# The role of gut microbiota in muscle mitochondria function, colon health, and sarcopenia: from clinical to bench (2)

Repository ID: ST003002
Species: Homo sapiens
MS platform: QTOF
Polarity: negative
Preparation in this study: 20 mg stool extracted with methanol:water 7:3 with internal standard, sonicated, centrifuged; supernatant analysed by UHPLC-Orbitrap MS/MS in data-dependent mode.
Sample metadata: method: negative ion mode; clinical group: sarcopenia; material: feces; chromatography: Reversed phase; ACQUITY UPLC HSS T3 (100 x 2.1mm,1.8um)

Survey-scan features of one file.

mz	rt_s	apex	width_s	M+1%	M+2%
131.035	72	6.6e2	5	-	-
113.025	72	5.4e2	6	-	-
220.990	72	3.8e2	2	-	-
216.909	72	3.5e2	4	-	-
123.901	72	3.5e2	3	-	-
184.062	73	4.4e2	2	-	-
159.860	73	3.0e2	5	-	-
219.012	74	4.9e2	4	-	-
193.816	74	3.8e2	21	-	-
265.077	74	7.8e2	3	-	-
296.007	74	6.8e2	2	-	-
221.987	74	6.2e2	5	-	-
120.039	74	6.1e2	5	-	-
271.924	74	5.9e2	4	-	-
249.903	74	5.3e2	4	-	-
272.928	74	4.3e2	3	-	-
243.913	74	4.2e2	2	-	-
175.971	74	3.6e2	2	-	-
251.987	74	3.3e2	3	-	-
119.035	74	3.2e2	7	-	-
293.997	74	3.0e2	3	-	-
1036.994	74	2.5e2	5	-	-
99.009	75	1.1e3	5	-	-
240.993	75	1.0e3	4	-	-
206.022	75	7.2e2	5	-	-
210.940	75	5.2e2	5	-	-
164.058	75	5.1e2	4	-	-
87.926	75	3.1e2	5	-	-
261.053	75	5.1e2	3	-	-
256.959	75	4.7e2	3	-	-
236.969	75	3.7e2	3	-	-
194.967	75	3.6e2	3	-	-
151.887	75	3.4e2	7	-	-
147.977	75	3.3e2	3	-	-
235.954	75	2.9e2	4	-	-
277.860	76	1.1e3	4	-	-
147.067	76	1.1e3	5	-	-
243.881	76	9.0e2	4	-	-
157.863	76	3.4e2	9	-	-
127.871	76	1.1e3	10	-	-
389.125	76	4.2e2	2	-	-
535.152	77	1.2e3	3	-	-
365.041	77	9.7e2	4	-	-
254.070	77	7.9e2	3	-	-
409.979	77	6.9e2	4	-	-
387.022	77	6.8e2	4	-	-
305.047	77	6.0e2	4	-	-
325.032	77	5.1e2	3	-	-
265.041	77	3.7e2	2	-	-
391.938	78	1.1e3	4	-	-
393.935	78	6.7e2	3	-	-
352.051	78	6.6e2	3	-	-
427.913	78	5.5e2	3	-	-
387.907	78	4.8e2	3	-	-
263.043	78	6.6e2	4	-	-
351.931	78	6.0e2	3	-	-
429.911	78	5.0e2	3	-	-
108.020	78	4.9e2	3	-	-
389.905	78	4.7e2	3	-	-
359.124	78	3.7e2	4	-	-
318.060	79	7.9e2	4	-	-
227.904	79	5.2e2	31	-	-
353.928	79	4.7e2	2	-	-
380.053	79	4.7e2	3	-	-
586.139	79	3.4e2	2	-	-
345.079	79	6.6e2	3	-	-
110.984	79	3.2e2	6	-	-
150.042	80	6.3e2	4	-	-
243.895	80	4.8e2	2	-	-
121.923	80	3.9e2	6	-	-
232.975	80	3.3e2	5	-	-
130.943	81	5.0e2	105	-	-
271.129	81	4.2e2	2	-	-
186.883	81	3.8e2	5	-	-
167.909	81	3.7e2	11	-	-
87.926	82	2.8e2	4	-	-
223.848	82	8.9e2	27	-	-
185.875	83	3.9e2	13	-	-
198.907	83	3.4e2	7	-	-
254.949	83	3.2e2	3	-	-
216.909	84	3.0e2	4	-	-
215.140	85	6.5e2	7	-	-
158.847	85	4.5e2	27	-	-
103.040	85	8.6e2	7	-	-
197.903	85	4.6e2	29	-	-
144.066	85	4.1e2	3	-	-
157.863	85	3.6e2	12	-	-
125.036	86	1.0e3	4	-	-
119.947	86	3.3e2	8	-	-
514.892	86	3.5e2	7	-	-
181.839	87	3.5e2	11	-	-
393.893	87	3.4e2	16	-	-
955.968	87	3.0e2	3	-	-
283.930	87	5.1e2	5	-	-
115.041	87	3.5e2	9	-	-
245.867	87	2.8e2	6	-	-
319.907	88	1.1e3	4	-	-
301.941	88	3.3e2	2	-	-
321.904	88	1.1e3	4	-	-
180.053	88	1.0e3	6	-	-
279.016	88	4.6e2	4	-	-
285.927	88	3.9e2	3	-	-
113.061	88	3.4e2	4	-	-
217.025	88	3.4e2	4	-	-
153.042	88	3.4e2	3	-	-
110.984	88	3.3e2	5	-	-
247.840	88	3.3e2	16	-	-
323.901	89	5.0e2	3	-	-
196.047	89	9.7e2	6	-	-
495.168	89	4.2e2	6	-	-
241.069	89	3.0e2	4	-	-
255.135	90	5.9e2	5	-	-
121.924	90	3.1e2	4	-	-
178.834	91	9.5e2	36	-	-
149.918	92	3.7e2	3	-	-
241.928	92	4.9e2	6	-	-
219.880	92	3.5e2	3	-	-
241.901	92	2.9e2	4	-	-
119.037	92	2.2e2	3	-	-
200.863	93	8.3e2	6	-	-
182.046	93	7.8e2	8	-	-
277.905	93	5.8e2	5	-	-
263.975	93	5.8e2	5	-	-
255.858	93	5.2e2	5	-	-
331.959	93	3.3e2	3	-	-
239.931	93	1.0e3	6	-	-
275.907	93	7.9e2	6	-	-
211.072	93	7.7e2	5	-	-
182.897	93	4.4e2	5	-	-
271.939	93	4.1e2	3	-	-
202.860	94	5.7e2	6	-	-
119.947	94	3.3e2	5	-	-
151.026	94	4.9e2	7	-	-
293.054	94	4.3e2	3	-	-
138.056	94	3.6e2	6	-	-
257.077	95	9.3e2	4	-	-
189.040	95	4.6e2	7	-	-
216.909	95	3.4e2	4	-	-
983.989	95	2.7e2	5	-	-
186.856	95	4.5e2	81	-	-
217.119	95	3.8e2	6	-	-
188.093	96	4.1e2	5	-	-
197.032	96	3.6e2	4	-	-
181.036	96	8.7e2	5	-	-
195.933	96	5.1e2	18	-	-
151.887	96	3.0e2	9	-	-
141.017	97	5.1e2	37	-	-
178.951	98	2.8e2	7	-	-
210.900	98	4.3e2	32	-	-
167.882	98	3.8e2	28	-	-
181.839	98	3.7e2	16	-	-
195.907	98	2.5e2	4	-	-
194.928	99	1.2e3	29	-	-
201.889	99	9.6e2	25	-	-
192.958	99	6.2e2	27	-	-
149.917	99	3.5e2	6	-	-
217.861	99	3.0e2	4	-	-
254.949	99	2.8e2	6	-	-
258.146	100	3.8e2	4	-	-
245.867	100	3.4e2	5	-	-
157.863	100	3.2e2	6	-	-
103.920	100	1.1e3	72	-	-
359.156	100	3.1e2	3	-	-
177.845	101	9.3e2	30	-	-
208.931	101	2.7e2	4	-	-
166.865	101	2.5e2	6	-	-
239.082	101	4.8e2	5	-	-
185.875	101	3.7e2	13	-	-
186.883	101	3.6e2	14	-	-
175.025	101	2.8e2	3	-	-
134.047	102	4.8e2	4	-	-
167.909	102	4.4e2	14	-	-
121.923	102	3.6e2	19	-	-
241.097	102	2.9e2	4	-	-
387.140	103	5.0e2	3	-	-
193.816	103	4.0e2	14	-	-
257.897	103	8.8e2	4	-	-
201.124	103	6.3e2	6	-	-
153.018	103	5.1e2	4	-	-
302.065	103	4.8e2	3	-	-
69.035	104	6.7e2	4	-	-
250.983	104	5.7e2	4	-	-
231.978	104	4.2e2	4	-	-
216.011	104	3.8e2	2	-	-
266.950	104	3.7e2	3	-	-
183.878	104	2.8e2	8	-	-
113.025	104	8.2e2	5	-	-
187.108	104	6.0e2	7	-	-
295.870	104	4.6e2	4	-	-
241.920	104	4.2e2	2	-	-
232.975	104	4.2e2	20	-	-
117.055	105	9.7e2	4	-	-
611.134	105	3.3e2	2	-	-
267.939	105	3.2e2	5	-	-
231.134	105	5.6e2	5	-	-
140.035	105	4.2e2	3	-	-
517.212	106	4.5e2	11	-	-
493.168	106	4.9e2	12	-	-
119.948	106	3.5e2	3	-	-
214.880	107	3.1e2	4	-	-
115.040	107	4.4e2	27	-	-
360.006	108	3.5e2	3	-	-
254.976	108	9.5e2	4	-	-
472.056	108	6.2e2	3	-	-
326.910	108	6.1e2	3	-	-
123.902	108	5.5e2	5	-	-
316.964	108	3.6e2	3	-	-
366.999	108	3.3e2	4	-	-
151.887	108	2.8e2	6	-	-
227.931	108	2.8e2	3	-	-
284.021	109	1.2e3	5	-	-
222.030	109	1.0e3	4	-	-
480.028	109	9.2e2	3	35	-
251.140	109	8.5e2	3	-	-
351.132	109	8.2e2	3	-	-
337.025	109	5.6e2	4	-	-
300.991	109	5.5e2	4	-	-
520.187	109	5.3e2	8	-	-
288.936	109	5.1e2	3	-	-
325.034	109	4.9e2	4	-	-
149.917	109	4.3e2	6	-	-
430.093	109	3.9e2	2	-	-
442.082	109	3.7e2	2	-	-
290.934	109	3.7e2	2	-	-
147.946	109	2.8e2	5	-	-
249.049	109	1.1e3	4	-	-
103.056	109	9.5e2	4	-	-
324.913	109	7.3e2	3	-	-
279.019	109	5.8e2	4	-	-
322.060	109	5.6e2	4	-	-
328.010	109	4.5e2	4	-	-
315.957	109	4.4e2	2	-	-
298.016	109	3.9e2	3	-	-
384.077	109	3.5e2	2	-	-
246.075	110	6.3e2	5	-	-
359.123	110	3.8e2	2	-	-
289.943	110	3.2e2	2	-	-
146.938	111	3.2e2	9	-	-
176.837	111	1.1e3	82	-	-
291.988	112	5.6e2	93	-	-
301.104	112	8.9e2	3	-	-
173.081	112	7.8e2	4	-	-
304.079	112	7.2e2	4	-	-
279.056	112	7.2e2	3	-	-
367.944	113	1.0e3	4	-	-
165.913	113	8.3e2	75	-	-
241.920	113	5.1e2	4	-	-
405.918	113	3.7e2	2	-	-
243.917	113	3.6e2	4	-	-
193.816	113	3.1e2	3	-	-
227.931	113	2.6e2	5	-	-
152.036	113	3.7e2	2	-	-
207.967	113	2.4e2	4	-	-
259.130	114	7.7e2	4	-	-
240.051	114	6.3e2	7	-	-
337.114	114	5.9e2	4	-	-
231.135	114	3.3e2	4	-	-
274.119	114	1.2e3	4	-	-
139.872	114	2.5e2	3	-	-
232.975	115	5.5e2	74	-	-
288.156	116	7.0e2	3	-	-
210.900	116	5.4e2	43	-	-
175.061	116	3.6e2	7	-	-
181.839	116	3.2e2	29	-	-
186.883	116	2.9e2	11	-	-
170.884	116	6.1e2	65	-	-
595.141	116	3.5e2	2	-	-
166.865	116	2.6e2	3	-	-
396.127	117	7.5e2	3	-	-
114.056	117	6.3e2	21	-	-
184.885	117	5.0e2	74	-	-
283.039	117	3.7e2	4	-	-
173.045	117	3.4e2	2	-	-
149.917	117	3.2e2	5	-	-
167.882	117	2.6e2	9	-	-
243.897	118	7.8e2	45	-	-
156.067	118	7.0e2	32	-	-
90.986	118	6.1e2	6	-	-
245.867	118	3.0e2	3	-	-
124.891	118	4.2e2	54	-	-
59.015	118	3.6e2	10	-	-
198.907	119	4.8e2	32	-	-
393.892	119	3.2e2	11	-	-
185.876	119	3.8e2	10	-	-
89.025	119	2.9e2	4	-	-
121.923	120	3.6e2	16	-	-
357.076	120	7.9e2	12	-	-
168.887	121	1.0e3	44	-	-
232.028	121	9.2e2	5	-	-
229.155	121	5.9e2	5	-	-
291.877	121	4.0e2	3	-	-
119.947	121	3.1e2	4	-	-
113.025	122	3.2e2	4	-	-
255.899	122	4.3e2	3	-	-
257.896	122	3.7e2	2	-	-
983.991	122	2.7e2	6	-	-
293.874	123	4.0e2	3	-	-
273.088	123	3.2e2	5	-	-
344.965	123	1.1e3	3	-	-
281.098	123	9.2e2	3	-	-
338.052	123	7.6e2	3	-	-
254.079	123	6.7e2	3	-	-
308.989	123	5.5e2	2	-	-
245.895	123	5.3e2	46	-	-
437.213	123	4.8e2	2	-	-
227.904	123	4.5e2	32	-	-
380.941	124	1.1e3	3	-	-
88.041	124	1.1e3	3	-	-
271.014	124	8.3e2	3	-	-
297.084	124	7.8e2	3	-	-
303.080	124	6.4e2	3	-	-
316.071	124	6.3e2	3	-	-
276.061	124	5.3e2	3	-	-
300.106	124	3.9e2	2	-	-
227.931	124	2.4e2	4	-	-
192.066	125	1.0e3	5	-	-
238.072	125	5.5e2	6	-	-
198.907	126	4.0e2	17	-	-
186.883	126	3.5e2	14	-	-
167.882	126	3.5e2	6	-	-
214.880	127	4.0e2	21	-	-
119.947	127	3.4e2	15	-	-
269.066	128	1.2e3	4	-	-
223.848	129	8.1e2	20	-	-
203.055	129	5.8e2	9	-	-
179.841	129	9.6e2	44	-	-
201.025	129	2.8e2	5	-	-
554.139	129	2.7e2	3	-	-
119.036	129	2.6e2	4	-	-
236.056	130	4.0e2	4	-	-
117.056	130	4.5e2	9	-	-
185.875	130	3.7e2	17	-	-
216.088	131	9.7e2	5	-	-
116.072	132	7.3e2	3	-	-
189.077	133	5.2e2	4	-	-
139.873	133	3.8e2	11	-	-
373.067	134	7.7e2	2	-	-
94.030	134	6.1e2	2	-	-
223.109	134	5.0e2	2	-	-
396.024	134	4.6e2	2	-	-
124.041	134	4.1e2	2	-	-
316.114	134	3.8e2	2	-	-
311.077	134	3.7e2	2	-	-
338.097	134	3.1e2	2	-	-
187.061	134	4.7e2	3	-	-
145.862	134	4.7e2	76	-	-
186.023	135	5.8e2	3	-	-
142.033	135	5.0e2	3	-	-
178.050	136	4.3e2	3	-	-
206.046	136	1.1e3	3	-	-
59.015	137	4.8e2	37	-	-
124.891	137	4.2e2	6	-	-
514.892	137	3.1e2	7	-	-
124.041	139	7.0e2	3	-	-
453.199	139	3.5e2	3	-	-
211.046	140	7.9e2	2	-	-
115.041	140	2.7e2	9	-	-
265.155	141	7.0e2	3	-	-
121.923	141	3.6e2	4	-	-
187.861	141	8.9e2	68	-	-
216.124	141	2.9e2	2	-	-
207.107	142	4.2e2	2	-	-
955.967	142	2.4e2	3	-	-
109.030	142	5.5e2	8	-	-
243.135	143	6.8e2	3	-	-
116.051	143	6.3e2	3	-	-
117.056	143	4.0e2	3	-	-
229.155	144	6.0e2	3	-	-
271.912	144	5.1e2	2	-	-
319.045	144	3.6e2	3	-	-
324.112	145	1.1e3	4	-	-
269.914	145	1.0e3	5	-	-
288.135	145	8.0e2	4	-	-
305.891	145	7.3e2	3	-	-
167.033	145	7.2e2	3	-	-
153.019	145	6.6e2	5	-	-
255.936	145	5.0e2	11	-	-
307.889	145	7.5e2	3	-	-
189.858	145	4.8e2	71	-	-
115.041	146	3.0e2	4	-	-
267.940	146	2.8e2	8	-	-
181.008	146	3.0e2	2	-	-
189.076	147	5.2e2	3	-	-
214.880	147	3.8e2	10	-	-
187.061	147	3.0e2	2	-	-
79.020	147	3.8e2	6	-	-
139.872	147	2.7e2	4	-	-
431.904	148	5.1e2	2	-	-
429.907	148	4.4e2	2	-	-
119.037	148	2.9e2	3	-	-
343.116	149	8.2e2	2	-	-
450.145	149	6.8e2	2	-	-
247.108	149	4.5e2	3	-	-
300.110	149	3.6e2	2	-	-
99.045	149	5.8e2	3	-	-
478.072	150	1.1e3	4	-	-
245.895	150	3.6e2	8	-	-
185.875	150	3.0e2	5	-	-
181.050	150	2.8e2	2	-	-
222.077	151	8.3e2	2	-	-
